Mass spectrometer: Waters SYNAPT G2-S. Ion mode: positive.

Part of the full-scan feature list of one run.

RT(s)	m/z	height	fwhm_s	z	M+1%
490	762.181	4.1e2	2	-	-
490	835.195	6.0e2	1	1	29
491	250.073	4.6e2	3	-	-
491	136.007	4.3e2	6	-	-
491	949.232	5.2e2	7	-	-
491	947.250	4.2e2	3	-	-
491	459.456	3.9e2	2	-	-
491	875.228	3.7e2	4	-	-
492	873.228	5.6e2	9	-	-
492	284.322	4.5e2	17	-	-
492	147.043	3.8e2	3	-	-
493	129.035	6.6e2	3	-	-
493	253.026	4.1e2	8	-	-
493	1021.264	3.9e2	4	1	74
493	907.217	8.4e2	11	-	-
494	313.027	3.9e2	6	-	-
494	687.175	3.8e2	2	-	-
494	761.187	4.3e2	2	-	-
494	119.014	7.2e2	18	-	-
495	71.049	5.2e2	12	-	-
495	471.073	4.6e2	2	-	-
495	107.015	3.8e2	3	-	-
495	361.081	8.6e2	14	-	-
495	835.202	4.8e2	1	-	-
495	1054.254	4.0e2	2	-	-
496	313.026	4.8e2	4	-	-
496	611.160	4.5e2	1	-	-
496	81.070	4.1e2	4	-	-
496	93.000	6.2e2	3	-	-
496	136.010	4.9e2	7	-	-
497	761.178	5.1e2	1	-	-
497	240.259	3.8e2	3	-	-
497	173.058	4.0e2	5	-	-
497	119.014	7.6e2	2	-	-
497	104.999	4.8e2	2	-	-
498	182.185	5.0e2	15	-	-
498	349.101	6.8e2	3	-	-
498	949.237	4.5e2	7	-	-
498	761.186	7.4e2	4	-	-
499	834.199	8.5e2	17	-	-
